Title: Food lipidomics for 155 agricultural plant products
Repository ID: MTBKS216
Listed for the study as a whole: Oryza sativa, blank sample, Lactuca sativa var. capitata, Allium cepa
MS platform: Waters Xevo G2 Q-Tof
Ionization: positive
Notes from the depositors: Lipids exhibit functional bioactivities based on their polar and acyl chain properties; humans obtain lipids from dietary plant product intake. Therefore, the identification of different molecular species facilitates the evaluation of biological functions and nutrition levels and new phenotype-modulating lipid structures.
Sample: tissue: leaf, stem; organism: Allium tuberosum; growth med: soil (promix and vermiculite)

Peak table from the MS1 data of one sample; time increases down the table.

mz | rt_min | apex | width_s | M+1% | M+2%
779.539 | 5.00 | 2.9e2 | 17 | - | -
551.432 | 5.03 | 7.6e2 | 14 | - | -
170.127 | 5.03 | 6.3e2 | 9 | - | -
714.511 | 5.03 | 5.2e2 | 10 | - | -
625.547 | 5.03 | 4.5e2 | 9 | - | -
118.086 | 5.03 | 2.9e2 | 13 | - | -
792.633 | 5.07 | 6.6e2 | 11 | - | -
856.612 | 5.07 | 4.4e2 | 11 | - | -
149.018 | 5.07 | 3.9e2 | 13 | - | -
496.503 | 5.11 | 1.1e3 | 8 | - | -
817.643 | 5.11 | 9.1e2 | 10 | - | -
688.491 | 5.11 | 7.3e2 | 14 | - | -
828.669 | 5.11 | 2.9e2 | 6 | - | -
619.533 | 5.14 | 1.6e3 | 9 | - | -
1465.015 | 5.17 | 3.5e2 | 8 | - | -
951.589 | 5.19 | 1.2e3 | 6 | - | -
894.310 | 5.21 | 7.0e2 | 7 | - | -
898.029 | 5.21 | 4.4e2 | 6 | - | -
894.994 | 5.22 | 5.0e2 | 7 | 68 | -
936.521 | 5.22 | 4.3e2 | 4 | - | -
1342.832 | 5.24 | 7.7e2 | 5 | - | -
893.859 | 5.25 | 1.6e3 | 6 | - | -
662.566 | 5.25 | 1.5e3 | 8 | - | -
892.901 | 5.25 | 7.3e2 | 4 | - | -
897.116 | 5.25 | 5.4e2 | 6 | - | -
616.252 | 5.25 | 3.4e2 | 7 | - | -
951.604 | 5.27 | 1.5e3 | 7 | - | -
940.532 | 5.27 | 7.9e2 | 8 | 43 | -
880.621 | 5.27 | 5.8e2 | 6 | - | -
981.511 | 5.27 | 4.9e2 | 7 | - | -
551.431 | 5.27 | 4.7e2 | 5 | - | -
572.449 | 5.27 | 4.4e2 | 9 | - | -
1025.518 | 5.27 | 3.4e2 | 9 | - | -
952.591 | 5.29 | 1.5e3 | 14 | - | -
1214.851 | 5.29 | 1.1e3 | 11 | 60 | 57
888.549 | 5.29 | 8.6e2 | 11 | - | -
862.612 | 5.29 | 5.8e2 | 18 | - | -
916.535 | 5.29 | 5.6e2 | 7 | - | -
915.523 | 5.29 | 5.4e2 | 10 | - | -
569.438 | 5.29 | 4.5e2 | 19 | - | -
